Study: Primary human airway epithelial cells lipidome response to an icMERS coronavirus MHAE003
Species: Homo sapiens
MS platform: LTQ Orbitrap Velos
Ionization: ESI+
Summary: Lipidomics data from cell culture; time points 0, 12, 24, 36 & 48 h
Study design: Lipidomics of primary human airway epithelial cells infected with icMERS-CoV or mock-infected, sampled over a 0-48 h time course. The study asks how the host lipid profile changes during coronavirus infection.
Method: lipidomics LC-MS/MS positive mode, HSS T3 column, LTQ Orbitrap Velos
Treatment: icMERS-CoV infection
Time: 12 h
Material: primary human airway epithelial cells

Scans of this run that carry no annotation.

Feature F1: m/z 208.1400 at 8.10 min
{199.9346, 15.0}; {196.2019, 29.4}; {191.0468, 29.5}; {190.1909, 100.0}; {178.2283, 42.2}; {163.1624, 14.0}; {157.9974, 5.3}; {150.1559, 38.0};
{149.1961, 9.9}; {146.1765, 14.8}; {137.0393, 24.0}; {133.8826, 6.7}; {131.8352, 7.8}; {125.1223, 70.3}; {120.0600, 13.0}; {82.9138, 4.5}

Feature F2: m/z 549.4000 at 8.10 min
{376.2596, 11.2}; {174.1489, 62.1}; {156.1384, 100.0}; {98.0965, 8.6}

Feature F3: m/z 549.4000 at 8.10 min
{532.4299, 3.2}; {531.5115, 100.0}; {377.3286, 4.0}; {376.4078, 53.7}; {156.1630, 7.9}

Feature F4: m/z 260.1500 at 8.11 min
{260.1516, 100.0}; {245.1290, 12.4}; {177.0789, 0.9}; {176.0947, 1.4}; {106.0866, 0.7}

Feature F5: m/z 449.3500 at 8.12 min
{449.3481, 21.0}; {404.2906, 3.5}; {377.2626, 11.8}; {376.2597, 100.0}

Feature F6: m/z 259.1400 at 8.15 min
{227.2588, 2.4}; {218.0496, 4.0}; {217.1954, 100.0}; {203.9836, 2.6}; {203.1556, 27.3}; {187.2036, 2.8}; {163.0818, 2.9}

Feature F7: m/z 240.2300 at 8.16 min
{196.1345, 10.7}; {195.1463, 10.8}; {186.0763, 8.1}; {185.0885, 19.1}; {184.1958, 100.0}; {167.0080, 7.2}; {149.8494, 11.1}; {138.0610, 10.9};
{133.1412, 5.9}; {128.0948, 17.3}; {126.1460, 13.7}; {123.1256, 8.6}; {121.1324, 8.7}

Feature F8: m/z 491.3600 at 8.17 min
{473.5103, 2.3}; {433.4400, 10.3}; {376.3698, 100.0}; {116.1099, 24.1}

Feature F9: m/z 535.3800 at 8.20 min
{376.2599, 18.2}; {160.1332, 99.7}; {142.1227, 100.0}

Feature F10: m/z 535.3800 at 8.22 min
{517.4792, 100.0}; {377.2536, 2.6}; {376.3649, 76.3}; {160.1005, 10.8}; {142.1570, 5.5}

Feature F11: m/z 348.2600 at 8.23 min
{346.7363, 2.8}; {331.2842, 15.7}; {330.4016, 81.8}; {307.2307, 4.5}; {306.3333, 46.2}; {293.2565, 7.2}; {292.3669, 100.0}; {289.7745, 2.1};
{286.2734, 3.1}; {275.2472, 2.5}; {274.2397, 4.7}; {250.2934, 2.4}; {246.9047, 2.1}; {232.0125, 2.9}; {220.2624, 2.7}; {186.8646, 2.1};
{181.1441, 4.4}

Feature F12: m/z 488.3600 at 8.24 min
{471.3730, 10.4}; {470.3943, 47.1}; {456.4785, 4.4}; {453.4759, 3.6}; {425.4561, 4.2}; {414.4181, 3.0}; {407.4048, 2.5}; {377.3583, 6.4};
{376.4211, 100.0}; {374.2651, 9.9}; {362.2928, 8.1}; {327.3856, 2.1}; {113.1435, 71.9}
